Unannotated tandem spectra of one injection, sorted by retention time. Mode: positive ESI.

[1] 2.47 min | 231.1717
81.0681: 5%, 84.0785: 6%, 86.0956: 14%, 87.1002: 21%, 116.0686: 14%, 117.0733: 38%, 132.1018: 14%, 142.1179: 6%, 144.1043: 6%, 148.1427: 6%, 149.1049: 6%, 157.9124: 5%, 161.0737: 6%, 168.1336: 7%, 169.0975: 10%, 187.1024: 6%, 196.1354: 8%, 212.1087: 22%, 212.1665: 7%, 215.1395: 8%, 229.1504: 15%, 231.1709: 100%

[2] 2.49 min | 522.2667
164.1051: 20%, 194.1180: 17%, 212.1285: 36%, 227.1767: 10%, 230.1387: 99%, 248.1488: 11%, 277.1894: 30%, 278.2022: 7%, 279.2037: 10%, 325.1379: 10%, 325.2146: 14%, 438.2261: 100%, 439.2226: 13%, 440.2291: 10%, 450.2264: 22%, 468.2342: 43%, 469.2472: 9%, 486.2467: 44%, 504.2577: 48%, 505.2584: 13%, 506.2378: 11%, 522.2648: 62%

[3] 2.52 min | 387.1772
86.0952: 16%, 97.0277: 14%, 132.1035: 8%, 164.0679: 17%, 164.1076: 11%, 192.0648: 49%, 197.1319: 27%, 198.1339: 8%, 210.0729: 7%, 220.0620: 11%, 230.1408: 38%, 243.1339: 100%, 244.1404: 13%, 255.1325: 6%, 307.1652: 7%, 321.1436: 23%, 339.1553: 22%, 351.1529: 40%, 355.1871: 13%, 368.7079: 6%, 369.1658: 32%, 387.1822: 22%

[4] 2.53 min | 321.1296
189.1274: 3%, 194.0691: 2%, 245.0924: 4%, 261.1337: 2%, 302.9635: 2%, 319.1367: 100%, 321.1335: 26%

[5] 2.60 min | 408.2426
86.0960: 11%, 164.1075: 13%, 194.1183: 6%, 196.1323: 7%, 210.1129: 6%, 212.1283: 15%, 230.1386: 45%, 231.1415: 5%, 245.1860: 18%, 248.1489: 4%, 258.1327: 4%, 323.1972: 72%, 324.1989: 16%, 325.2084: 3%, 353.2072: 13%, 354.2098: 4%, 371.2180: 100%, 372.2212: 24%, 373.2211: 3%, 389.2284: 81%, 390.2305: 19%, 408.2428: 16%

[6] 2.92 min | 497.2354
89.0595: 2%, 133.0834: 2%, 186.0569: 1%, 213.0985: 1%, 227.1043: 1%, 255.1588: 1%, 259.0189: 1%, 267.1445: 1%, 269.0971: 1%, 273.1083: 2%, 289.1695: 1%, 291.0779: 1%, 317.0749: 1%, 319.1107: 1%, 376.1958: 1%, 386.1966: 1%, 393.2259: 1%, 488.1644: 1%, 494.9214: 1%, 495.2368: 2%, 495.2642: 2%, 497.2360: 100%

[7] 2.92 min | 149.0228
133.0294: 5%, 149.0225: 100%

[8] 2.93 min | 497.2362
89.0601: 1%, 130.0671: 2%, 139.1243: 1%, 155.9960: 1%, 156.0475: 1%, 157.9672: 1%, 162.0479: 1%, 175.0216: 1%, 181.0601: 1%, 201.0864: 1%, 239.1046: 1%, 255.0910: 1%, 285.8882: 1%, 290.1695: 1%, 338.2150: 1%, 344.1418: 1%, 437.2347: 3%, 460.2111: 1%, 495.1997: 4%, 495.2411: 33%, 495.4955: 1%, 497.2347: 100%

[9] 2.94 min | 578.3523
100.0753: 3%, 102.0549: 7%, 102.0907: 13%, 123.0801: 3%, 144.1013: 100%, 145.1044: 14%, 381.2233: 3%, 399.2379: 5%, 524.3238: 4%, 542.3293: 4%, 560.3431: 8%, 578.3533: 25%

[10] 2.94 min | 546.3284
130.0867: 100%, 147.0703: 13%, 148.0951: 23%, 177.1125: 13%, 189.0444: 24%, 203.0758: 15%, 213.1203: 12%, 251.0802: 18%, 269.1729: 14%, 277.1027: 14%, 289.1850: 20%, 316.1489: 19%, 381.2346: 22%, 481.2179: 14%, 481.2617: 43%, 497.2267: 54%, 498.2327: 41%, 503.2368: 13%, 510.3071: 27%, 511.3078: 12%, 528.3151: 13%, 531.2717: 13%

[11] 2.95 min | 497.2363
437.2369: 14%, 438.2383: 3%, 495.2409: 100%, 497.2363: 31%

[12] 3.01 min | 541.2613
89.0613: 1%, 116.0675: 1%, 133.0840: 1%, 134.0884: 1%, 155.0702: 2%, 175.1031: 2%, 197.8861: 1%, 227.0779: 1%, 230.1366: 2%, 305.1581: 2%, 312.1728: 1%, 340.4200: 1%, 368.1858: 1%, 398.2308: 1%, 407.4531: 1%, 454.2382: 1%, 455.2393: 2%, 488.2576: 1%, 538.2668: 2%, 539.2488: 2%, 539.2836: 1%, 541.2626: 100%

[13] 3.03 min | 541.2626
89.0582: 1%, 158.0753: 1%, 213.1214: 1%, 223.1369: 1%, 228.1644: 1%, 230.1392: 2%, 239.1090: 1%, 246.1108: 1%, 273.1859: 1%, 284.0849: 1%, 298.9114: 1%, 323.1566: 1%, 360.2143: 1%, 373.1690: 1%, 454.2263: 2%, 467.4227: 1%, 481.2577: 5%, 531.1766: 1%, 538.2823: 2%, 539.2122: 2%, 539.2639: 13%, 541.2606: 100%

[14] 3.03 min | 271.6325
89.0606: 14%, 132.0911: 14%, 139.0555: 9%, 145.0123: 15%, 156.0138: 11%, 161.0641: 26%, 163.0275: 15%, 174.0729: 18%, 183.0783: 12%, 189.0432: 28%, 196.0882: 14%, 205.0895: 26%, 207.0524: 13%, 208.0741: 11%, 225.0647: 10%, 227.1030: 37%, 233.0724: 41%, 249.1182: 100%, 250.1250: 9%, 251.0816: 55%, 253.0959: 20%, 259.0850: 11%

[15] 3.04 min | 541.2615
133.0841: 2%, 481.2607: 9%, 482.2657: 3%, 539.2669: 100%, 541.2636: 46%

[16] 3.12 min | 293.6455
89.0567: 48%, 101.0639: 20%, 126.0430: 30%, 126.0937: 19%, 133.0849: 42%, 139.0515: 22%, 142.0541: 18%, 145.0168: 30%, 161.0649: 100%, 163.0278: 41%, 183.0791: 29%, 189.0435: 62%, 196.0910: 21%, 205.0864: 36%, 207.0556: 51%, 233.0694: 45%, 246.1555: 21%, 249.1246: 41%, 251.0843: 76%, 259.0868: 29%, 271.1283: 31%, 277.0955: 73%

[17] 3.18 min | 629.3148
83.0479: 1%, 87.0448: 2%, 89.0585: 4%, 133.0890: 2%, 169.0647: 1%, 177.1124: 4%, 182.0325: 1%, 212.7852: 1%, 213.1271: 3%, 221.1438: 1%, 237.1373: 1%, 239.1497: 1%, 240.2050: 1%, 296.1848: 1%, 302.1065: 1%, 455.2565: 1%, 539.1953: 1%, 543.3162: 1%, 585.3098: 1%, 611.3095: 1%, 627.3594: 2%, 629.3140: 100%

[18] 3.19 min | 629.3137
194.1072: 2%, 213.1230: 4%, 234.9932: 2%, 259.1283: 2%, 263.0781: 2%, 271.1566: 1%, 272.1098: 2%, 284.0065: 1%, 302.1266: 2%, 346.0968: 1%, 388.0142: 1%, 392.1516: 2%, 418.2106: 2%, 468.1891: 2%, 479.1494: 2%, 569.3112: 10%, 570.3206: 6%, 626.3541: 2%, 627.2365: 3%, 627.3215: 71%, 627.4578: 1%, 629.3173: 100%

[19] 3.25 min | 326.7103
80.0567: 8%, 87.0436: 5%, 89.0588: 100%, 102.0675: 16%, 124.0816: 28%, 133.0851: 70%, 134.0901: 6%, 144.0788: 23%, 155.1007: 26%, 164.0691: 6%, 164.1064: 10%, 166.0899: 10%, 168.1090: 6%, 177.1120: 40%, 178.1191: 4%, 199.1147: 6%, 207.1488: 7%, 221.1370: 13%, 222.1418: 6%, 262.1235: 6%, 271.1834: 5%, 283.1745: 10%

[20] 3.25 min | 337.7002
89.0603: 100%, 124.0821: 12%, 133.0851: 46%, 144.0771: 42%, 166.0899: 42%, 174.0688: 8%, 175.0990: 15%, 177.1098: 13%, 188.1019: 42%, 189.0421: 24%, 189.1078: 10%, 207.0531: 13%, 210.1163: 30%, 232.1246: 12%, 233.0679: 17%, 277.0964: 16%, 293.1454: 12%, 315.1563: 43%, 318.7059: 9%, 329.1874: 29%, 329.6902: 11%, 336.1866: 9%

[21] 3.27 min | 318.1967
80.0553: 9%, 87.0431: 5%, 89.0588: 100%, 91.0645: 5%, 102.0666: 13%, 123.0826: 5%, 124.0801: 28%, 130.0640: 8%, 132.0770: 7%, 133.0857: 73%, 146.0945: 5%, 155.0967: 22%, 159.0927: 26%, 177.1105: 18%, 178.1169: 8%, 199.1232: 6%, 221.1375: 8%, 226.0750: 5%, 270.2067: 12%, 286.1194: 5%, 301.1550: 28%, 316.2112: 12%

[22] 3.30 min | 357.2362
80.0546: 15%, 89.0593: 100%, 124.0827: 16%, 133.0865: 82%, 134.0899: 8%, 144.0790: 20%, 155.0985: 21%, 163.0284: 8%, 166.0902: 20%, 177.1124: 68%, 188.1036: 19%, 199.1263: 20%, 207.0595: 9%, 210.1147: 10%, 221.1402: 23%, 232.1286: 10%, 243.1532: 12%, 251.0808: 8%, 340.2111: 46%, 340.7129: 25%, 341.2143: 8%, 351.2004: 21%

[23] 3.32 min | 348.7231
80.0516: 5%, 89.0587: 100%, 102.0685: 16%, 103.0363: 6%, 124.0808: 13%, 130.0607: 5%, 133.0856: 69%, 144.0753: 5%, 146.0936: 10%, 155.0986: 47%, 166.0921: 7%, 177.1105: 53%, 185.0728: 6%, 188.0989: 7%, 199.1279: 19%, 221.1355: 11%, 231.0747: 8%, 243.1505: 14%, 265.1659: 5%, 340.2113: 11%, 346.2210: 6%, 347.2152: 8%

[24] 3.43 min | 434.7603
83.0503: 13%, 87.0446: 32%, 89.0589: 76%, 111.0442: 38%, 133.0863: 100%, 134.0903: 19%, 155.0720: 17%, 155.0999: 19%, 177.1121: 23%, 219.1243: 17%, 241.1406: 24%, 243.1204: 10%, 261.1313: 10%, 263.1478: 24%, 285.1630: 20%, 305.1586: 16%, 307.1712: 21%, 307.6800: 10%, 393.2111: 11%, 403.2107: 16%, 426.2436: 27%, 433.2391: 18%

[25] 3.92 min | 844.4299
127.0759: 2%, 129.0517: 2%, 158.1196: 2%, 252.0866: 2%, 277.0944: 3%, 382.2197: 3%, 395.2067: 2%, 439.2324: 2%, 440.2401: 2%, 457.2455: 7%, 568.3054: 3%, 586.3236: 5%, 587.3185: 2%, 615.3381: 3%, 668.3244: 3%, 686.3356: 10%, 687.3531: 2%, 744.4292: 3%, 745.4180: 3%, 826.4144: 3%, 842.3918: 2%, 844.4324: 100%

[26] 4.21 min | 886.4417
123.0809: 1%, 144.1032: 2%, 158.1184: 3%, 280.1185: 2%, 298.1283: 2%, 345.1791: 1%, 423.1984: 1%, 445.1575: 1%, 558.3671: 1%, 611.2933: 2%, 638.3175: 1%, 680.3238: 5%, 698.3438: 2%, 699.3354: 2%, 710.3401: 3%, 728.3435: 7%, 729.3465: 2%, 838.4134: 3%, 839.4261: 2%, 856.4371: 2%, 868.4230: 1%, 886.4412: 100%

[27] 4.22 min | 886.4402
144.1013: 2%, 158.1181: 2%, 159.1274: 1%, 280.1106: 1%, 423.2065: 1%, 550.2684: 1%, 558.3618: 2%, 629.3105: 2%, 656.3362: 1%, 680.3268: 6%, 698.3383: 2%, 699.3408: 2%, 710.3450: 3%, 728.3430: 9%, 729.3519: 2%, 838.4116: 4%, 839.4248: 3%, 856.4389: 3%, 857.4325: 3%, 858.4283: 2%, 868.4450: 1%, 886.4396: 100%

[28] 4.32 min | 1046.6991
83.0487: 3%, 116.1063: 10%, 123.0810: 5%, 127.0742: 5%, 144.1031: 5%, 158.1176: 97%, 159.1198: 9%, 233.1545: 5%, 385.1632: 3%, 464.3018: 4%, 482.3097: 2%, 522.3420: 26%, 523.3422: 6%, 540.3519: 24%, 541.3532: 4%, 558.3647: 80%, 559.3672: 24%, 560.3680: 6%, 715.4063: 2%, 716.4585: 100%, 717.4630: 36%, 718.4587: 12%

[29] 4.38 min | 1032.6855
127.0744: 12%, 144.1020: 95%, 145.1046: 11%, 233.1540: 8%, 288.1821: 7%, 289.1827: 8%, 369.1970: 21%, 387.2069: 11%, 508.3265: 26%, 526.3350: 18%, 544.3478: 96%, 545.3523: 33%, 546.3417: 7%, 558.3605: 9%, 670.4180: 21%, 671.4190: 9%, 699.4362: 42%, 700.4377: 13%, 702.4434: 100%, 703.4451: 36%, 704.4276: 36%, 705.4280: 11%

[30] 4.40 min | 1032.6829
123.0813: 7%, 127.0746: 11%, 144.1020: 100%, 145.1049: 8%, 158.1189: 8%, 302.1984: 6%, 369.1976: 9%, 508.3282: 21%, 509.3316: 7%, 526.3395: 11%, 527.3363: 6%, 544.3476: 81%, 545.3546: 27%, 558.3661: 11%, 670.4205: 23%, 671.4178: 9%, 699.4376: 11%, 700.4338: 6%, 702.4438: 58%, 703.4481: 26%, 704.4258: 22%, 705.4312: 7%

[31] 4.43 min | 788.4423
113.0594: 27%, 123.0797: 9%, 127.0761: 8%, 130.0845: 9%, 144.1035: 4%, 159.1006: 4%, 175.1133: 4%, 212.0958: 13%, 213.0742: 12%, 230.1035: 100%, 231.1085: 6%, 233.1538: 4%, 289.1802: 7%, 365.2313: 5%, 388.1974: 3%, 389.2036: 4%, 594.3315: 16%, 612.3375: 8%, 613.3236: 3%, 630.3466: 9%, 631.3361: 4%, 788.4460: 3%

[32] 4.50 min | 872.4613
241.1054: 2%, 241.1566: 4%, 280.1150: 3%, 296.1130: 1%, 301.1892: 1%, 439.2253: 2%, 457.2480: 2%, 510.2651: 2%, 522.3002: 3%, 584.3053: 5%, 634.3578: 2%, 696.3539: 3%, 697.3593: 2%, 714.3654: 12%, 715.3680: 5%, 719.4303: 2%, 854.4409: 2%, 856.4539: 2%, 870.3813: 2%, 870.4404: 3%, 870.4944: 1%, 872.4637: 100%

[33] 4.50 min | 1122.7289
116.1085: 6%, 123.0797: 4%, 127.0753: 3%, 144.1023: 8%, 158.1177: 83%, 159.1225: 7%, 233.1548: 5%, 408.2716: 3%, 464.3053: 2%, 500.3268: 2%, 522.3453: 19%, 523.3450: 6%, 540.3536: 24%, 541.3605: 6%, 558.3651: 81%, 559.3670: 25%, 560.3674: 4%, 684.4346: 3%, 716.4582: 100%, 717.4634: 41%, 718.4499: 18%, 719.4487: 6%

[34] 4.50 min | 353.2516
143.0870: 11%, 145.1015: 14%, 157.1024: 10%, 169.1031: 12%, 170.1086: 7%, 183.1173: 10%, 185.1329: 11%, 196.1246: 9%, 209.1336: 12%, 225.1665: 8%, 227.1422: 9%, 235.1493: 15%, 245.1536: 36%, 253.1573: 15%, 271.1691: 29%, 285.1843: 8%, 297.1867: 15%, 317.2282: 14%, 335.2371: 26%, 336.2445: 9%, 351.2136: 8%, 353.2475: 100%

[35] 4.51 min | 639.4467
155.1428: 6%, 209.1331: 5%, 215.1622: 5%, 225.1644: 4%, 227.1447: 4%, 233.1746: 5%, 235.1463: 4%, 245.1545: 10%, 253.1589: 4%, 271.1691: 11%, 285.1853: 3%, 297.1851: 5%, 317.2264: 6%, 335.2372: 27%, 336.2412: 6%, 353.2478: 100%, 354.2518: 26%, 371.2578: 37%, 372.2623: 12%, 389.2694: 70%, 390.2713: 18%, 407.2818: 5%

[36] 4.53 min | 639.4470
155.1433: 6%, 209.1331: 3%, 215.1640: 6%, 227.1427: 3%, 233.1750: 6%, 235.1488: 3%, 245.1550: 12%, 253.1601: 4%, 271.1703: 10%, 297.1854: 4%, 311.2014: 3%, 317.2262: 6%, 335.2374: 24%, 336.2394: 7%, 353.2479: 100%, 354.2508: 21%, 371.2583: 40%, 372.2610: 9%, 389.2682: 77%, 390.2721: 20%, 391.2736: 3%, 407.2798: 11%

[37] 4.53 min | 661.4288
89.0583: 5%, 113.0595: 4%, 133.0862: 9%, 177.1113: 5%, 188.1037: 2%, 244.1154: 2%, 255.1565: 100%, 256.1572: 7%, 258.0965: 2%, 258.1301: 4%, 353.2425: 4%, 389.2614: 3%, 429.2609: 69%, 430.2643: 15%, 445.2216: 2%, 447.2696: 13%, 448.2747: 3%, 463.2322: 2%, 542.3359: 8%, 542.8325: 7%, 543.3438: 2%, 661.4371: 7%

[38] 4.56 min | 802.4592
113.0589: 11%, 126.0906: 11%, 127.0746: 12%, 129.0557: 29%, 144.0640: 6%, 144.1027: 24%, 177.1139: 7%, 213.0767: 16%, 230.1027: 40%, 240.1219: 7%, 241.1060: 22%, 244.0823: 10%, 244.1179: 100%, 245.1233: 19%, 258.1336: 67%, 259.1381: 8%, 399.2106: 7%, 402.2115: 7%, 644.3625: 28%, 645.3668: 11%, 658.3824: 10%, 802.4528: 64%

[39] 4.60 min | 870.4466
113.0589: 2%, 258.1351: 8%, 259.1410: 2%, 280.1184: 4%, 298.1270: 3%, 416.2251: 2%, 439.2307: 2%, 610.2879: 2%, 622.3077: 2%, 640.3348: 2%, 641.3392: 2%, 694.3422: 6%, 696.3611: 3%, 712.3527: 13%, 713.3499: 4%, 714.3656: 7%, 715.3835: 2%, 716.3660: 2%, 798.4230: 8%, 799.4188: 2%, 868.4318: 2%, 870.4467: 100%

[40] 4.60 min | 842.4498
83.0497: 3%, 127.0721: 3%, 241.1055: 4%, 244.1159: 8%, 245.1296: 4%, 253.1235: 3%, 258.1310: 4%, 266.0970: 4%, 309.1718: 3%, 471.3044: 3%, 584.3452: 18%, 585.3391: 4%, 597.3223: 3%, 664.2882: 3%, 666.3301: 3%, 684.3557: 10%, 724.4283: 3%, 742.4395: 12%, 743.4366: 5%, 744.4368: 3%, 840.4428: 9%, 842.4476: 100%

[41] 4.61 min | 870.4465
113.0602: 1%, 258.1327: 5%, 280.1150: 2%, 298.1262: 3%, 437.2162: 1%, 510.2683: 1%, 522.2969: 1%, 585.3137: 1%, 613.3158: 1%, 622.3264: 1%, 640.3306: 4%, 641.3325: 1%, 694.3487: 3%, 696.3568: 2%, 712.3546: 11%, 713.3623: 5%, 714.3716: 3%, 798.4221: 2%, 799.4250: 2%, 852.4269: 1%, 868.4311: 1%, 870.4471: 100%

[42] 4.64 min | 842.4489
113.0603: 12%, 115.0721: 9%, 127.0733: 11%, 129.0556: 17%, 241.1078: 16%, 272.1522: 18%, 286.1316: 13%, 289.1524: 6%, 335.2161: 7%, 390.2325: 8%, 474.3421: 7%, 566.3572: 7%, 584.3473: 8%, 666.3466: 7%, 682.3765: 7%, 698.3649: 8%, 699.3738: 9%, 742.4429: 13%, 743.4432: 8%, 840.3874: 7%, 840.4429: 24%, 842.4545: 100%

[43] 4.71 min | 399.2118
81.0339: 8%, 115.9603: 7%, 116.1092: 12%, 117.0692: 7%, 132.0829: 9%, 146.1042: 7%, 193.1286: 7%, 198.0924: 9%, 233.1184: 7%, 235.1334: 7%, 265.1923: 8%, 269.1087: 9%, 293.2048: 7%, 307.1917: 8%, 329.1354: 7%, 379.2185: 8%, 379.2861: 7%, 381.1899: 22%, 383.2189: 8%, 397.2224: 9%, 397.3119: 9%, 399.2133: 100%

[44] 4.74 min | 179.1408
81.0646: 11%, 91.0533: 7%, 93.0680: 4%, 95.0836: 10%, 105.0659: 6%, 109.0656: 5%, 119.0507: 8%, 133.1012: 8%, 135.0819: 4%, 135.1178: 9%, 137.1312: 4%, 141.0607: 3%, 161.0949: 6%, 161.1307: 10%, 179.1419: 100%

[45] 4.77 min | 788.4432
83.0478: 4%, 95.0491: 3%, 101.0217: 2%, 113.0590: 30%, 123.0790: 14%, 127.0746: 6%, 130.0849: 7%, 212.0898: 10%, 213.0753: 4%, 230.1023: 100%, 231.1062: 10%, 232.1101: 3%, 233.1533: 7%, 244.1201: 10%, 365.2313: 5%, 388.1860: 2%, 594.3267: 10%, 595.3284: 4%, 612.3291: 7%, 613.3344: 3%, 630.3463: 7%, 785.4514: 3%

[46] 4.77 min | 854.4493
129.0530: 3%, 241.1088: 4%, 241.1530: 2%, 258.1327: 2%, 272.1497: 5%, 280.1165: 7%, 298.1276: 4%, 309.1693: 5%, 439.2260: 3%, 440.2310: 2%, 504.2913: 3%, 566.2904: 6%, 594.2852: 2%, 599.3322: 2%, 622.3118: 2%, 634.3467: 2%, 635.3693: 2%, 694.3335: 2%, 696.3582: 12%, 697.3516: 2%, 852.4340: 9%, 854.4515: 100%

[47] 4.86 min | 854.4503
113.0590: 2%, 127.0790: 2%, 129.0562: 5%, 241.1085: 3%, 258.1309: 2%, 272.1497: 3%, 273.1560: 3%, 274.1573: 2%, 280.1174: 5%, 298.1338: 2%, 421.2222: 3%, 440.2238: 2%, 566.2942: 2%, 582.2937: 2%, 598.2789: 3%, 696.3590: 12%, 697.3607: 4%, 710.3315: 2%, 850.5133: 5%, 852.4311: 6%, 852.5521: 2%, 854.4506: 100%

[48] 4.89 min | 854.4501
241.1103: 3%, 241.1493: 2%, 272.1449: 2%, 273.1526: 2%, 274.1549: 2%, 280.1171: 5%, 281.1166: 2%, 298.1230: 2%, 422.2144: 2%, 439.2307: 3%, 509.1532: 2%, 520.2893: 3%, 582.2893: 4%, 598.2756: 3%, 678.3535: 3%, 696.3563: 11%, 697.3655: 2%, 698.3620: 2%, 756.3821: 2%, 850.5156: 2%, 852.4389: 4%, 854.4513: 100%

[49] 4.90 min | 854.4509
113.0606: 3%, 129.0548: 1%, 258.1445: 2%, 280.1148: 5%, 298.1265: 2%, 421.2283: 2%, 422.2103: 2%, 439.2333: 3%, 508.2516: 1%, 509.1674: 2%, 520.3040: 1%, 521.2975: 1%, 564.2832: 3%, 582.2933: 3%, 598.2851: 1%, 678.3515: 2%, 696.3567: 11%, 697.3484: 2%, 698.3538: 1%, 756.3801: 2%, 852.4399: 2%, 854.4506: 100%

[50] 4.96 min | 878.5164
113.0589: 6%, 123.0792: 8%, 127.0729: 7%, 129.0534: 13%, 158.1185: 6%, 187.1472: 6%, 241.1065: 42%, 242.1109: 9%, 251.1674: 5%, 256.1541: 29%, 272.1504: 7%, 286.1299: 10%, 286.1592: 12%, 289.1819: 6%, 302.1607: 20%, 303.1600: 7%, 365.2393: 6%, 720.4146: 31%, 721.4230: 8%, 875.4900: 5%, 876.4933: 22%, 878.5108: 100%

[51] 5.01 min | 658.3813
83.0479: 4%, 95.0488: 5%, 101.0220: 3%, 113.0590: 42%, 123.0789: 6%, 129.0557: 12%, 137.0939: 3%, 177.1130: 3%, 212.0867: 7%, 213.0773: 9%, 233.1540: 8%, 241.1055: 5%, 244.0826: 7%, 258.1327: 100%, 259.1374: 6%, 307.1889: 3%, 347.2249: 4%, 399.2157: 7%, 401.2249: 4%, 622.3642: 7%, 655.2780: 3%, 656.3553: 3%

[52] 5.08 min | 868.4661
113.0590: 3%, 182.0816: 1%, 272.1532: 6%, 273.1492: 4%, 274.1305: 2%, 278.1373: 2%, 294.1328: 3%, 295.1292: 1%, 325.1646: 1%, 439.2336: 3%, 489.3138: 2%, 580.3060: 2%, 581.3058: 1%, 597.3373: 1%, 649.3718: 2%, 671.3042: 1%, 692.3618: 4%, 710.3711: 10%, 711.3842: 2%, 712.3926: 1%, 866.4515: 4%, 868.4651: 100%

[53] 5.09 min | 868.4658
113.0588: 2%, 129.0536: 1%, 272.1485: 4%, 273.1545: 3%, 274.1470: 2%, 294.1322: 5%, 309.1638: 1%, 310.1241: 2%, 312.1419: 4%, 313.1458: 1%, 382.2256: 1%, 403.2016: 2%, 439.2307: 2%, 580.3105: 3%, 597.3228: 2%, 648.3690: 1%, 692.3593: 2%, 693.3331: 1%, 710.3668: 8%, 711.3961: 3%, 866.4459: 2%, 868.4670: 100%

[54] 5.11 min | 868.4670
258.1276: 1%, 272.1506: 8%, 273.1525: 3%, 294.1344: 4%, 295.1398: 2%, 309.1634: 2%, 310.1188: 2%, 312.1436: 2%, 421.2230: 2%, 439.2316: 3%, 440.2371: 2%, 518.3110: 1%, 530.3398: 2%, 536.3168: 2%, 580.3058: 1%, 630.3533: 1%, 648.3655: 2%, 649.3707: 1%, 692.3667: 4%, 710.3729: 6%, 711.3767: 5%, 868.4668: 100%

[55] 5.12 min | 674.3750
95.0471: 4%, 113.0591: 53%, 114.0623: 7%, 123.0803: 9%, 129.0538: 5%, 193.1203: 4%, 195.1384: 4%, 212.0937: 7%, 213.0760: 10%, 258.1334: 100%, 259.1364: 13%, 272.1475: 7%, 274.1253: 5%, 276.1443: 6%, 335.2180: 7%, 357.1779: 3%, 359.2227: 7%, 363.2211: 8%, 365.2309: 4%, 375.1948: 5%, 657.3585: 5%, 671.4052: 5%

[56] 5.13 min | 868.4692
113.0595: 5%, 272.1484: 5%, 274.1236: 3%, 294.1328: 6%, 309.1698: 3%, 312.1447: 2%, 359.2291: 2%, 421.2209: 2%, 422.2211: 2%, 506.2753: 2%, 518.3101: 3%, 530.3412: 3%, 531.3497: 4%, 580.3132: 4%, 581.3127: 2%, 597.3227: 4%, 630.3643: 3%, 636.3282: 3%, 692.3674: 4%, 710.3727: 11%, 711.3691: 4%, 868.4668: 100%

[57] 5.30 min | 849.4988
113.0595: 34%, 114.0623: 4%, 127.0763: 3%, 129.0552: 5%, 160.0968: 4%, 226.1081: 4%, 258.1343: 39%, 259.1385: 6%, 272.1495: 100%, 273.1511: 16%, 274.1294: 4%, 286.1660: 3%, 384.2025: 3%, 416.2270: 10%, 430.2422: 3%, 674.3736: 5%, 675.3768: 3%, 688.3932: 3%, 690.4053: 17%, 691.4064: 6%, 696.3589: 3%, 846.5190: 4%

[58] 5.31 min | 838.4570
113.0608: 3%, 142.0250: 2%, 167.1072: 1%, 241.1076: 3%, 258.1320: 7%, 259.1365: 5%, 280.1164: 8%, 298.1217: 4%, 406.2929: 2%, 437.1876: 3%, 522.3008: 2%, 566.2932: 2%, 594.2865: 3%, 618.3603: 3%, 623.3518: 2%, 641.3740: 2%, 644.3396: 2%, 680.3615: 5%, 681.3632: 2%, 682.3705: 2%, 836.4628: 2%, 838.4562: 100%

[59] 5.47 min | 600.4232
109.0999: 2%, 121.1018: 2%, 188.0894: 2%, 266.2093: 2%, 288.1929: 46%, 289.2000: 6%, 335.2201: 100%, 336.2244: 24%, 584.3293: 3%, 597.2870: 3%, 598.4005: 3%

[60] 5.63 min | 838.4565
113.0597: 1%, 264.1237: 1%, 280.1161: 5%, 298.1279: 2%, 309.1649: 1%, 365.1992: 1%, 405.2224: 2%, 423.2367: 2%, 504.2928: 3%, 548.2799: 1%, 566.2946: 5%, 567.2957: 1%, 600.3524: 1%, 601.3588: 1%, 618.3614: 1%, 619.3626: 1%, 662.3539: 2%, 663.3466: 1%, 680.3654: 7%, 681.3657: 3%, 682.3680: 1%, 838.4557: 100%

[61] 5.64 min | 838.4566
280.1170: 5%, 281.1180: 1%, 286.1673: 1%, 298.1254: 1%, 309.1694: 2%, 365.1974: 1%, 405.2275: 2%, 406.2312: 1%, 423.2365: 2%, 492.2580: 1%, 504.2940: 2%, 520.2560: 1%, 566.2921: 3%, 567.2972: 2%, 600.3580: 1%, 618.3644: 1%, 641.3724: 1%, 662.3535: 2%, 680.3657: 7%, 681.3646: 2%, 682.3699: 1%, 838.4563: 100%

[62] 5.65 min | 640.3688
95.0483: 14%, 113.0567: 22%, 123.0821: 19%, 130.0500: 11%, 131.0863: 14%, 135.1090: 12%, 157.0999: 12%, 169.1245: 12%, 177.1150: 19%, 258.1323: 100%, 259.1429: 15%, 265.1667: 14%, 288.2866: 16%, 295.2269: 17%, 300.1681: 12%, 325.2551: 11%, 353.2199: 12%, 418.1976: 15%, 482.1772: 12%, 637.4078: 19%, 637.4395: 18%, 640.3724: 18%

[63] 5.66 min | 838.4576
83.0474: 1%, 101.0232: 2%, 133.0839: 1%, 205.1194: 1%, 280.1147: 4%, 286.1631: 2%, 298.1283: 3%, 309.1645: 2%, 337.1588: 2%, 405.2243: 2%, 423.2405: 3%, 504.2913: 5%, 522.3159: 2%, 566.2930: 5%, 567.2910: 2%, 618.3661: 3%, 662.3539: 4%, 663.3522: 2%, 680.3677: 3%, 681.3677: 1%, 682.3683: 2%, 838.4557: 100%

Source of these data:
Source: Homo sapiens
Mass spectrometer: maXis impact HD
Run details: method: reverse-phase C18 LC-MS, maXis Impact HD qTOF; extract: 90% ethanol-water; material: stool (fecal swab)
Project: American Gut Phase 1 - Metabolomics
